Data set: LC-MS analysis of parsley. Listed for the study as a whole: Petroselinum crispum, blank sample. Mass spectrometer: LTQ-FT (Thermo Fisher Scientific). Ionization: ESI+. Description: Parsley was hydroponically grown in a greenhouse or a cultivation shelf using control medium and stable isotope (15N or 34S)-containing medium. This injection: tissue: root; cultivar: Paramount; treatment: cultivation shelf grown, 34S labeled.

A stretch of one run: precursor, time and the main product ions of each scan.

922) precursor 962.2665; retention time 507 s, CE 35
803.7728 0.61
932.1053 0.86
939.9209 1.00

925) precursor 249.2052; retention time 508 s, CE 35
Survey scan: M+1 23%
101.0304 0.04
115.0148 0.24
117.1331 0.11
172.9522 1.00
175.0531 0.07
193.1099 0.05
203.0315 0.12
207.2287 0.03
208.0130 0.04
221.0580 0.05
231.0659 0.18

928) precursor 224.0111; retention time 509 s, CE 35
93.0579 0.05
106.9508 0.04
139.1307 0.05
164.9431 0.11
167.1702 0.05
179.9665 0.05
181.0958 0.06
182.9279 1.00
195.1553 0.06
200.8314 0.16
205.1114 0.07
206.0537 0.21
207.0869 0.15
208.0783 0.05

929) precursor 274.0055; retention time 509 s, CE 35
129.9911 0.13
192.0570 0.16
204.1532 0.11
210.1425 0.16
217.9497 0.29
227.1263 0.12
228.0821 0.15
231.1558 0.15
232.9637 1.00
246.2681 0.12
250.9521 0.44
256.2033 0.36
259.1138 0.19
265.0198 0.13

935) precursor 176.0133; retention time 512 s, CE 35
118.8908 0.02
119.9337 0.04
130.0167 0.17
134.8729 0.37
136.8241 0.04
147.8605 0.16
152.9193 0.03
154.9108 0.02
158.0257 1.00
161.1429 0.03

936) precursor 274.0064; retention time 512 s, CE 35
109.0051 0.09
130.0116 0.25
145.1604 0.12
196.1999 0.07
217.1630 0.18
220.1830 0.07
227.8763 0.39
230.2289 0.23
232.9725 0.91
237.8714 0.09
245.8208 0.12
250.7279 0.07
255.1375 0.37
256.1795 1.00

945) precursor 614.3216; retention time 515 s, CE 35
397.2725 0.84
404.2756 0.83
523.2015 0.86
544.0242 0.43
544.8717 0.47
555.1292 0.88
568.0580 0.21
571.9481 1.00
596.4084 0.62
598.0321 0.35

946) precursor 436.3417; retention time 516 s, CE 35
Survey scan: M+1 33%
261.1264 0.02
350.1458 0.04
361.3773 0.04
368.8395 0.02
378.2449 0.05
380.2695 0.02
391.0617 0.26
392.1674 1.00
393.0478 0.03
394.0523 0.08
406.8391 0.02
409.3535 0.05
418.9477 0.10
425.9178 0.04

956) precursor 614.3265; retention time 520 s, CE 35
330.9572 0.31
532.7712 0.29
555.0261 0.38
556.8690 0.18
565.2469 0.28
568.0900 0.57
578.7581 0.65
585.6675 0.28
590.5682 0.29
593.4009 1.00
594.8525 0.42
595.6656 0.12
597.0527 0.79
605.1959 0.44

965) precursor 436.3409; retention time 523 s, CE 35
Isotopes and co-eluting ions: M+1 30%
148.9243 0.04
259.9167 0.04
278.9191 0.03
390.4574 0.11
391.0921 1.00
395.2307 0.02

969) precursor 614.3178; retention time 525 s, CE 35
517.2162 0.22
546.0483 0.64
555.3591 0.23
567.8941 0.49
568.7404 0.40
576.8562 0.75
579.8289 0.22
583.4417 1.00
589.7368 0.22
592.1617 0.29
596.1955 0.51
597.7993 0.14

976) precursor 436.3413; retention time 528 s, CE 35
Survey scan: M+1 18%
148.9576 0.03
278.9148 0.03
390.4421 0.12
391.1576 1.00
394.9505 0.03
416.0421 0.04

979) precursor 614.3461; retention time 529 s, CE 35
455.0490 0.25
527.7810 0.17
530.6227 0.22
554.2835 0.75
569.0977 0.46
573.0837 0.59
574.1424 0.27
578.0593 0.58
588.3176 0.21
591.9493 0.24
596.0051 1.00
597.1752 0.25

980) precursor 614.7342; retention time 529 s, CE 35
271.3077 0.13
325.2452 0.36
410.8915 0.26
540.6590 0.12
556.8001 0.17
567.8382 0.26
568.6453 0.34
571.7324 0.25
573.2804 1.00
596.6934 0.45
597.7853 0.12
600.2466 0.35
605.3140 0.87
605.9836 0.33

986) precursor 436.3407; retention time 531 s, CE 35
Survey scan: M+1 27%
148.9312 0.09
278.7845 0.03
390.9916 1.00
395.0605 0.04
406.1424 0.02

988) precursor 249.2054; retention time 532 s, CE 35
101.0221 0.06
114.9251 0.31
117.0185 0.20
172.9458 1.00
173.8931 0.02
175.0488 0.13
189.0171 0.03
193.0055 0.07
203.0563 0.10
207.0238 0.05
207.9448 0.05
221.1432 0.06
230.9729 0.20
232.0914 0.03

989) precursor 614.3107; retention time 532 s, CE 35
281.2467 0.08
337.3154 0.23
370.9537 0.28
447.1801 0.14
559.8619 0.15
567.6273 0.15
568.9831 0.10
570.0649 0.38
583.8939 0.18
585.8725 0.16
595.7866 1.00
604.6226 0.32

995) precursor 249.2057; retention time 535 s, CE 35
114.9059 0.30
116.9898 0.11
159.0267 0.02
173.0564 1.00
175.1629 0.08
177.1033 0.02
193.1389 0.06
202.9663 0.07
207.9124 0.04
221.1178 0.05
231.0049 0.25

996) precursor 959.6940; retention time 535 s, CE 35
905.9092 0.37
914.8209 0.85
944.8929 1.00

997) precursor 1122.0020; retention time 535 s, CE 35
545.7857 0.05
624.0852 0.04
666.1957 0.06
758.2382 0.05
766.0119 0.05
778.2277 0.14
779.3252 0.13
878.2062 0.30
879.1243 0.13
890.1578 0.42
891.3409 0.18
990.1331 1.00
991.1227 0.05
1035.1556 0.08

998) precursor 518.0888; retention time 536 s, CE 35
414.0302 1.00
471.7399 0.32
483.8010 0.17
488.4893 0.26
500.0498 0.48

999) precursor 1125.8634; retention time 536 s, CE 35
993.2839 0.93
1015.5830 1.00
1090.2769 0.86

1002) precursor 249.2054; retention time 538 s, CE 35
100.9463 0.07
114.9131 0.29
117.0723 0.12
173.0573 1.00
175.0105 0.11
189.1833 0.02
191.0189 0.05
193.1355 0.09
203.0733 0.07
205.0820 0.03
207.1774 0.03
208.1604 0.03
231.0530 0.14

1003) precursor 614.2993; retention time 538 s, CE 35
485.9103 0.19
521.1160 0.09
550.4142 0.26
552.0504 0.07
567.8350 0.09
572.8830 0.46
579.1880 0.15
593.9675 0.13
595.7980 1.00
604.6156 0.17

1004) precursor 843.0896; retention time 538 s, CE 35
798.3052 0.17
824.7005 0.89
826.0064 0.15
831.6948 1.00
838.9825 0.13

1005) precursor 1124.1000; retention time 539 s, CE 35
667.4497 0.16
777.9564 0.23
858.2867 0.85
891.4022 0.33
991.0420 1.00
992.3744 0.35
1060.5730 0.23

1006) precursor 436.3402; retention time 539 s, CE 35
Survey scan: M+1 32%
347.3454 0.04
377.3221 0.03
378.2257 0.04
380.6942 0.02
381.3499 0.02
391.1088 0.51
392.0807 1.00
395.9107 0.09
399.6530 0.03
409.2671 0.02
413.9780 0.04
418.9900 0.07
419.9146 0.02
427.9322 0.02

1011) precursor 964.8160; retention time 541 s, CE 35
870.6005 0.79
907.9033 0.51
933.7781 1.00
935.2722 0.35

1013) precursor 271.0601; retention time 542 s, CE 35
118.9549 0.05
127.1305 0.09
147.1952 0.05
152.9827 0.16
183.0315 0.05
187.1721 0.08
203.0964 1.00
215.1190 0.12
225.0811 0.17
229.2189 0.10
230.0095 0.24
243.0478 0.06
247.7631 0.08
253.2400 0.54

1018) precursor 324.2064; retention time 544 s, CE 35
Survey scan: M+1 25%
212.1590 0.03
268.1685 1.00
